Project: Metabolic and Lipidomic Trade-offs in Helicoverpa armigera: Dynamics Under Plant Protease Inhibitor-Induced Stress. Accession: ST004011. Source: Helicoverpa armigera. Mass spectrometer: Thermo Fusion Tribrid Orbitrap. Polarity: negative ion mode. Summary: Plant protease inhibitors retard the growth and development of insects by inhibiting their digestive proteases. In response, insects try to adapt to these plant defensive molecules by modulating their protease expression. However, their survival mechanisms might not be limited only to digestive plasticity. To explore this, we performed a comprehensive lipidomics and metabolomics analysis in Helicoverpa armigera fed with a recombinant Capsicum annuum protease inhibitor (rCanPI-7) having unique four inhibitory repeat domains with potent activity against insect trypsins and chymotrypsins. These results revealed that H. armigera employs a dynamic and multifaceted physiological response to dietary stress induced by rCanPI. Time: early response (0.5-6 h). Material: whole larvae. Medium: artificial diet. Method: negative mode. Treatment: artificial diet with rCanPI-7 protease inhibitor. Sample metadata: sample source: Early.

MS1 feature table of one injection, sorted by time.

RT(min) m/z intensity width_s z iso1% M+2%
3.26 1145.6545 1.0e4 20 - - -
3.26 1109.6026 9.8e3 25 - - -
3.28 904.6400 7.9e4 15 1 56 17
3.28 696.3049 7.5e4 22 1 34 9
3.28 567.3208 7.5e4 15 1 19 -
3.28 619.3195 5.7e4 22 1 37 -
3.28 380.2808 4.6e4 13 1 19 -
3.28 650.3084 3.7e4 17 - - -
3.28 997.6278 3.2e4 11 1 61 -
3.28 1041.6148 2.3e4 22 - - -
3.28 680.3259 1.9e4 20 1 53 -
3.28 596.3579 1.5e4 17 - - -
3.28 624.4566 1.1e4 48 - - -
3.28 955.5802 1.0e4 17 - - -
3.28 577.2102 9.7e3 21 - - -
3.28 760.2404 9.6e3 17 - - -
3.31 862.5935 3.9e4 13 1 62 -
3.31 562.3666 3.3e4 17 - - -
3.31 570.3726 3.1e4 17 - - -
3.31 475.2035 2.1e4 17 - - -
3.31 481.4160 2.0e4 18 - - -
3.31 618.3188 1.9e4 25 - - -
3.31 671.4164 1.2e4 24 - - -
3.31 711.2694 1.1e4 20 - - -
3.31 717.4221 1.1e4 22 - - -
3.31 638.4347 9.4e3 50 - - -
3.34 608.2520 4.9e4 39 - - -
3.34 567.3752 4.2e4 11 - - -
3.34 566.3907 4.1e4 13 1 32 -
3.34 567.3131 2.7e4 17 1 52 -
3.34 931.5810 2.6e4 12 1 36 -
3.34 1077.6674 2.0e4 17 - - -
3.34 615.3522 1.9e4 13 - - -
3.34 566.4021 1.9e4 13 - - -
3.34 601.3379 1.6e4 13 - - -
3.34 1129.5997 1.4e4 27 1 41 -
3.34 339.2539 1.0e4 32 - - -
3.34 608.3571 9.4e3 17 - - -
3.36 478.2684 6.9e4 14 1 40 -
3.36 590.3216 6.5e4 12 1 29 -
